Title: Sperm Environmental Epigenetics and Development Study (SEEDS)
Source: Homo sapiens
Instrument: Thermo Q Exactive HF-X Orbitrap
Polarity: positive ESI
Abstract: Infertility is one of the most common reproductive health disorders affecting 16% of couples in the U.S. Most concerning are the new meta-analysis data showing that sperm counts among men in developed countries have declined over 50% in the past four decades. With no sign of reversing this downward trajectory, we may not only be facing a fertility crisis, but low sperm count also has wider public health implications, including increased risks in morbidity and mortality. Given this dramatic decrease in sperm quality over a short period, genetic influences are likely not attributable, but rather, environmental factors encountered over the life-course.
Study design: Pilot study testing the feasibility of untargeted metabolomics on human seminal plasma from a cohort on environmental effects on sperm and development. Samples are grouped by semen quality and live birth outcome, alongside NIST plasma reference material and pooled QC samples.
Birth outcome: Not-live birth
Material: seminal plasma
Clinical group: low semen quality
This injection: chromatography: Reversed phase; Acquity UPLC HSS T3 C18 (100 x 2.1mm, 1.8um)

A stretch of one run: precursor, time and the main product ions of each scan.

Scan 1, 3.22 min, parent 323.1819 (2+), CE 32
strong (>30%): 72.0811 308.8998 218.8696 129.1027 258.8653 84.0811 276.8724 187.1107
medium (5-30%): 215.7751 56.5091 112.1123 158.9012 631.4841 83.6208 62.6285

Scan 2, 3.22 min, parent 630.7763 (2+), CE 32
strong (>30%): 630.7748
medium (5-30%): 621.7543 129.1027 622.2800 566.7534
weak (<5%): 191.6727 1200.1437

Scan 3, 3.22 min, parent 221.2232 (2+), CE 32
strong (>30%): 112.1123 129.1383 84.0808
medium (5-30%): 85.0758 313.3102 90.9764 84.9594 190.9671 221.2230 58.0653 161.9600 179.0229 213.2070 104.1068 202.9707 239.0325 98.0962 208.9775 161.0128 176.1080 296.2809 179.9712 229.2339 132.9581 148.9895 155.6528 174.9926 218.6998

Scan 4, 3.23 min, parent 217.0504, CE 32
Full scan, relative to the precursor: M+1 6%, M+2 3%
strong (>30%): 217.0507
medium (5-30%): 202.9645
weak (<5%): 186.9691 199.0394 170.9145 174.9330 160.9166 188.9500 203.0121 72.9369 198.9128 185.0050 99.0815

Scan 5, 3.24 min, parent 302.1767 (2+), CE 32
strong (>30%): 86.0964 293.1719 129.1023
medium (5-30%): 84.0444 293.6711 84.0809 456.2152 455.2229 132.1018 341.1848 270.6644 101.0712 262.1517 270.1700 236.6312 472.2485 437.2155 438.1993 184.1088 284.0476 284.6585 271.1599 208.1084
weak (<5%): 140.0711 191.0816 228.1188 116.0714 212.1009

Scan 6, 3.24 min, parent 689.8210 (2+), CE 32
strong (>30%): 680.8162 662.8056 129.1025 681.3105 647.7997 663.3088 689.8210
medium (5-30%): 648.3043 641.8036 102.0553 671.8115 147.0763 234.1082 130.0500 653.7896 672.3090 642.2987 192.1022 419.2206 240.1352 217.0800 140.0704 195.0751 654.2877 241.0803 670.3065 191.1200 213.0870

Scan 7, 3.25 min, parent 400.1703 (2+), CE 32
strong (>30%): 70.0653 116.0705 110.0715
medium (5-30%): 779.6454 70.0288 87.0556

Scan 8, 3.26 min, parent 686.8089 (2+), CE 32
strong (>30%): 686.8002 1278.7638 129.1017 445.2348 123.0684 125.4916
medium (5-30%): 96.0298

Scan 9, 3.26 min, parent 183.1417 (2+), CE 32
strong (>30%): 166.0502 150.9647
medium (5-30%): 137.0787 84.9602 132.9594 148.0409 104.9636 69.0338 105.9350 112.1126 129.1396 84.0810 168.9740 72.9374 105.0338 106.9354 90.9476 126.6072 118.9413 143.0027 98.0964 129.0544 123.9456 88.9683 136.0762 132.9032 58.0657 149.9613

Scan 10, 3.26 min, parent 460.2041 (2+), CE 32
strong (>30%): 129.1024 102.0551 84.0445 460.2046 72.0808 262.1395 355.1603 130.0502 259.0928 240.1343 373.1725 661.3170 84.0810
medium (5-30%): 239.1505 101.0712 134.0448 390.1981 372.1844 383.1590 337.1508 546.2951 395.6839 241.0826 451.6904 227.0665 226.1185 284.0886 272.1243

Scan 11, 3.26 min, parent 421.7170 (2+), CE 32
strong (>30%): 110.0715 421.7171
medium (5-30%): 357.6695 253.0930 590.3438 705.3659 462.2455 577.2717 358.1715 181.1091
weak (<5%): 412.7122 84.0807 129.1020 130.0654 413.2082 175.1195 138.0664 93.0453 70.0654 274.1213 348.6659 111.0745 112.0866 83.0607 136.0876 706.3819 115.0863 159.0916

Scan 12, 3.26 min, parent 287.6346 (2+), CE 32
strong (>30%): 136.0759 257.1267 110.0715 152.5923
medium (5-30%): 165.0547 195.1151 182.0812 332.1715 257.6277 110.0965 304.1765 265.6411 84.0808 167.1201 166.5904 119.0495 153.0944 137.0795 139.1236 167.0914 123.0451 91.0549
weak (<5%): 287.6370 166.0583 279.1232 178.0619 129.1380 155.1175

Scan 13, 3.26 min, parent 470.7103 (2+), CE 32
strong (>30%): 86.0965 470.7111 110.0711 201.1230
medium (5-30%): 84.0452 102.0555 462.1899 213.0978 129.1026 406.6795 244.0923 84.0812 397.6750 584.2449 130.0506 133.0611 827.3206 259.0907 683.2893 101.0715 88.0404 229.1191 221.1063 129.0670 591.7852 324.1312 435.2425 136.0621

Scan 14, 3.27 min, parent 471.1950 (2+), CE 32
strong (>30%): 86.0966 471.1977 201.1250 110.0710 84.0441 406.6697
medium (5-30%): 102.0551 129.1022 213.0977 397.6675 84.0805 683.2731 244.0929 133.0609 591.2991 259.0931 130.0499 101.0711 407.1741 229.1169 462.1938 591.7705 462.6888 88.0385 136.0610 584.2328 827.3195 117.9146

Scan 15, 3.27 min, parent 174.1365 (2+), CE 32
strong (>30%): 160.0141 115.0755
medium (5-30%): 161.0108 159.0148 145.9666 84.9597 131.9822 100.9912 157.9991 117.9660 165.0077 116.9654 177.9563
weak (<5%): 146.9964 128.9859 145.9982 83.9298 130.9819 163.9768 112.1120 98.9584 81.9452 142.0038 127.9553 102.9480 159.9863 80.9452 56.9652

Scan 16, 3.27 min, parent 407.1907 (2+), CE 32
strong (>30%): 70.0652 86.0965 110.0714 129.1023
medium (5-30%): 84.0808 504.2452 84.0445 378.4382 504.5802 378.6873 105.0663 69.0698 60.0445 101.0704 157.0965 504.9117 216.0987 498.5775 147.1142 102.0548 378.9374 185.0923 130.0863 147.0766
weak (<5%): 261.1559 226.1188 129.0668 130.0499

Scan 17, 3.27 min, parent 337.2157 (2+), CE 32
strong (>30%): 84.0808 129.1024 337.2179
medium (5-30%): 204.1342 328.7022 315.1672 545.3283 432.2430 147.1129 130.0869 197.1637 185.1655 329.2041 333.1772 86.0965 186.1246 72.0809
weak (<5%): 85.0837 218.8676 213.1609 225.1621 546.3306 102.0912 224.1758 101.1074 187.1075 205.1381 85.0643

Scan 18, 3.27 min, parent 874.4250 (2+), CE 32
strong (>30%): 874.4124 767.3612
medium (5-30%): 187.1443 767.8535 129.1024 428.1752 195.0870 768.3538
weak (<5%): 758.3429 261.1599 865.9070 758.8384 849.4330 1534.6804 712.3723 288.1459 188.1496 694.3111 865.4081 295.1372 372.1923 157.0980 226.1195 759.3253 718.8336 1533.7830 518.2941 866.3845

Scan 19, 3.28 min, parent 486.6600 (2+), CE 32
strong (>30%): 129.1029 478.1584 84.0808 110.0718 237.4276 302.7900 333.2510 74.8588

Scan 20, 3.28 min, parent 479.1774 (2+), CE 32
strong (>30%): 187.1441 70.0653
medium (5-30%): 110.0715 84.0809 84.0449 188.1477 520.2352 101.0709 548.2465 86.0969 215.1399 479.1802 129.1031 538.2460 105.0660 157.0978 411.4353 554.2569 181.0611 420.4448 548.5707 71.0688 142.1234 74.0609 542.5652 773.3524 195.0854 216.0982

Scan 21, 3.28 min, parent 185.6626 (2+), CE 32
strong (>30%): 112.1122 158.1175 126.0551
medium (5-30%): 129.1387 144.9981 85.0759 171.9967 84.0447 167.0525 170.9967 86.0968 130.1233 144.0658 84.0813 203.9381 130.9826 58.0656 113.1155 313.2567
weak (<5%): 106.9641 213.2076 159.1219 158.9878 115.9709 79.9487 203.0166 84.9600 157.9890

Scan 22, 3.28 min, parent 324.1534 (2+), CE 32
strong (>30%): 187.1078 433.2053
medium (5-30%): 72.0809 88.0394 102.0547 84.0443 127.0871 130.0509 142.0882 70.0657 112.0872 415.1960 434.2075 215.1039 157.1090 148.0611 241.1315 286.1539 169.0964 259.0938 416.1819 304.1630 239.1515 324.1535 170.0818 306.6313 140.0820
weak (<5%): 187.1437

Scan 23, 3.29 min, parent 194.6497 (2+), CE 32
strong (>30%): 69.0701 84.9598 135.0442 129.1027 200.1388 129.1382 86.0966 274.2219 147.9655 176.9832 112.1120 84.0807 125.0710
medium (5-30%): 103.9395 58.0652 84.0442 129.0671 155.1197 90.9478 121.9502 149.0591 89.0595 158.9740 87.9443 134.9589 165.9773 179.9586 240.1345

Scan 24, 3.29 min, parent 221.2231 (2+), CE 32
strong (>30%): 112.1123 129.1389 84.0809
medium (5-30%): 313.3074 90.9770 85.0757 58.0654 84.9603 229.2398 161.0132 208.9779 221.2229 213.2107 212.7093 148.9901 161.9609 190.9696 104.1061 296.2799 239.0960 127.1236 266.8713 72.0811 113.1155 98.0965

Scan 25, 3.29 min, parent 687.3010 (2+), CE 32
strong (>30%): 687.3008 129.1025 445.2409
medium (5-30%): 532.2731 630.2777 186.1248 678.7920 678.2939 212.1027 195.0772 261.1547 265.0826 370.2109 947.4149 204.1365 704.3204 184.1084 240.0984 264.0989 630.7800 348.1900 185.0941 157.0977 282.1084 670.2788 647.2953 281.1243 351.1349

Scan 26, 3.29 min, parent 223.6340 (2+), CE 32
strong (>30%): 226.0435 207.0322 227.0217 209.0117
medium (5-30%): 208.0326 228.0233 210.0129
weak (<5%): 225.1467 191.0014 56.2635 56.2567 129.1018 73.0470 204.9631

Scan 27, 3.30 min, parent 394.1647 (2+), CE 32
strong (>30%): 70.0655 110.0716 390.4061 84.0448
medium (5-30%): 183.7685 146.7388 64.1733 125.8821 70.0291 108.9267 256.7926

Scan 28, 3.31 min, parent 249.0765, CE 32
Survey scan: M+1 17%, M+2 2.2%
strong (>30%): 249.0764
medium (5-30%): 234.9512
weak (<5%): 84.9595 174.9004 231.0672 130.9791 192.9105 208.9597 124.9916 148.9897 220.9067 204.9981 143.0005 186.9713 230.8922 193.0661

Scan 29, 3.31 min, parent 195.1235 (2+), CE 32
strong (>30%): 129.1024 86.0965 84.0445 84.0809
medium (5-30%): 240.1344 163.1153 69.0700 222.1248 257.1611 260.1971
weak (<5%): 130.1054 102.0550 106.5734 139.0869 132.1018 149.9616 87.1001 147.1119 243.1706 120.5712 186.1181 163.6169 105.9343 140.6052 241.1357 154.6025 101.1074 283.1773

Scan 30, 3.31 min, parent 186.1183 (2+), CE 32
strong (>30%): 129.1024 86.0965 84.0809 84.0445
medium (5-30%): 240.1341 69.0701 222.1237 112.1123 106.5735 130.1061
weak (<5%): 158.1185 257.1617 172.9930 195.1143 139.0870 126.0553 129.1385 163.1148 132.1020 120.5707 87.1006 243.1696 260.1967 101.1072 147.1133 152.1442 223.1125 171.9968

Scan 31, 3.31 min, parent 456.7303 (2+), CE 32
strong (>30%): 456.7304 156.0769 110.0713
medium (5-30%): 74.0602 203.1035 84.0443 231.0980 757.3877 86.0963 729.3789 341.6869 644.2973
weak (<5%): 70.0652 140.0719 516.2433 682.3533 645.2969 112.0869 434.7211 268.1360 433.7289 101.0709 102.0546 447.7209 758.3786 397.1877 185.0933 240.1493

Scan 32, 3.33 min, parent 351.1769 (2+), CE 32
strong (>30%): 295.1561 84.0445 129.1020 351.1785 84.0807 70.0651 102.0554 86.0960 287.1779
medium (5-30%): 286.6477 286.1502 342.6943 222.6573 147.1131 72.0806 343.1848 313.1698 112.0869 328.1159 166.1146 175.1191 258.1462 110.0722 128.0708 110.0585 101.0707 130.0863 115.0870

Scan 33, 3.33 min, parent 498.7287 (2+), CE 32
strong (>30%): 110.0715 187.1443 129.1021 86.0965
medium (5-30%): 84.0808 84.0444 592.6045 444.4601 444.7061 195.0889 592.2761 106.0500 101.0714 200.1398 586.2692 225.0997 111.0745 88.0401 352.1990 557.5895 444.9620 440.2161 557.2573 546.9176 586.5880 156.0782 83.0608 592.9473

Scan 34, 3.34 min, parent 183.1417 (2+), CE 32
strong (>30%): 166.0504 150.9662 132.9587
medium (5-30%): 124.0755 104.9630 105.9343 112.1119 137.0788 69.0334 148.0401 72.9373 168.9725 129.1387 98.0964 106.9353 84.0813 100.0749 126.6068 143.0016 105.0339 201.9212 88.9680 90.9477 58.0653 111.0451 88.9530 156.1017 72.0810

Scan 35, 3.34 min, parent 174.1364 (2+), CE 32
strong (>30%): 160.0142
medium (5-30%): 115.0754 161.0107 159.0140 145.9656 84.9597 177.9556 157.9985 117.9662 116.9662
weak (<5%): 131.9823 100.9912 165.0072 146.9964 145.9965 98.9582 80.9447 81.9448 159.9881 132.9557 142.0026 128.9855 127.9563 83.9297 130.9810 163.9780 132.0815 112.1116

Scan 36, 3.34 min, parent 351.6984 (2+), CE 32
strong (>30%): 351.6984 295.1561
medium (5-30%): 84.0445 86.0964 70.0653 286.1516 102.0549 295.6578 343.1867 342.6939 286.6447 287.1793 222.6556 313.1684 166.1135 112.0864 230.6355 175.1199
weak (<5%): 110.0711 84.0805 129.1019 115.0867 288.2025 287.6750 313.6640 241.0809 334.1781 271.1810

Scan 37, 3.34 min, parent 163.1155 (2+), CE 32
strong (>30%): 105.9349 84.9598 123.9456
medium (5-30%): 149.9611 71.9294 55.9347 102.9687 72.9372 103.0543 90.9479 131.0494 89.9400 129.1025 118.9426 117.9322 167.9716 107.9511
weak (<5%): 70.9421 130.9637 84.0809 88.9522 135.9444 148.9757 86.9730 73.9453 84.0442 116.9475 136.9528

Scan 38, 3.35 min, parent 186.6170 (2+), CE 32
strong (>30%): 129.1023 86.0965 84.0809
medium (5-30%): 84.0444 172.9929 240.1360 154.9838 80.9455 130.1063 69.0702 87.0999 106.5744 222.1250
weak (<5%): 126.0557 139.0890 111.5308 275.6552 320.6094 329.3708 59.7266 54.6681

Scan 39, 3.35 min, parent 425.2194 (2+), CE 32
strong (>30%): 143.1181 86.0966
medium (5-30%): 129.1019 106.0501 171.1132 679.3260 84.0806 74.0602 207.0969 223.3240 69.3178 735.1500

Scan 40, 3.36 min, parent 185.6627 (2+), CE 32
strong (>30%): 129.1023 86.0964 126.0551 84.0808 84.0444 112.1120 158.1179
medium (5-30%): 157.1056 144.9979 139.0923 167.0537 144.0663 171.9979 129.1392 240.1349 69.0701 121.0837 222.1239 170.9979 203.9383 85.0759 72.0808 106.5731 58.0657
weak (<5%): 163.1154 257.1624 106.9635 130.9819

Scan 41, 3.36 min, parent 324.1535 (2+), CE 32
strong (>30%): 187.1084 433.2029
medium (5-30%): 72.0807 88.0390 84.0443 609.8042 142.0850 127.0876 130.0503 222.0445 112.0866 278.8230 92.7855 215.1013 70.0653 96.8120 83.3625 85.8216 79.8307

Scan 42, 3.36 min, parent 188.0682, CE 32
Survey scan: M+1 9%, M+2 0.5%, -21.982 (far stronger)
strong (>30%): 188.0682
weak (<5%): 94.2369

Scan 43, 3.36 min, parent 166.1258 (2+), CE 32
strong (>30%): 120.0809
weak (<5%): 131.0491 103.0543 107.0493 149.0598

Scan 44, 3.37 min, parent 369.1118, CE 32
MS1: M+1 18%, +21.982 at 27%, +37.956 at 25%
strong (>30%): 222.0437 369.1119
medium (5-30%): 240.0542 204.0332 56.9650 176.0384 351.1018
weak (<5%): 72.9598 186.0227 163.0064 165.0219 178.0544 192.0329 208.0289 178.9998 183.0329 83.9759 190.0177 160.9913 324.0926 194.0493 181.0176 149.0268

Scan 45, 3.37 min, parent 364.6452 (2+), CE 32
strong (>30%): 201.1234 110.0715
medium (5-30%): 500.1743 86.0966 271.1033 129.1386 88.0395 84.0812 112.1124 156.1026 227.2238 253.0946 141.1025 329.2545 202.1272 129.1027 251.1033 229.1187 136.0768
weak (<5%): 483.1557 239.2261 367.1337 386.1397 349.1258 347.2673 127.1238 156.0771 183.1134

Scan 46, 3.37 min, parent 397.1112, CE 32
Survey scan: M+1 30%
strong (>30%): 210.0503
weak (<5%): 397.1096

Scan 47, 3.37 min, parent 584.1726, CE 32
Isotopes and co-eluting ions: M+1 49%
strong (>30%): 210.0503
medium (5-30%): 397.1111 584.1735

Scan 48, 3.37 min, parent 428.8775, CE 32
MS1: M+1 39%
strong (>30%): 84.0446 110.0708 102.0548 120.0804 302.7723 210.0490 186.1239

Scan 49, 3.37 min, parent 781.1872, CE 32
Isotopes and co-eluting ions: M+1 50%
strong (>30%): 210.0502 594.1281
weak (<5%): 407.0668 211.0532 117.9875 781.1865 66.0095

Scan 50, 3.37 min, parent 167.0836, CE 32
strong (>30%): 121.0844
medium (5-30%): 120.0810
weak (<5%): 132.0527 104.0577 150.0638 108.0528

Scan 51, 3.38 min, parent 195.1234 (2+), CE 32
strong (>30%): 129.1027 149.9616 86.0963 105.9350 135.0804 84.0450 84.0808
medium (5-30%): 125.0710 240.1357 84.9598 167.9737 222.1248 89.9398 123.9450 72.9369 163.1156 90.9481 138.0666 69.0700 117.9347 142.8985 55.9351 134.9600 51.1469 70.0648 119.9503 147.6791 141.6103
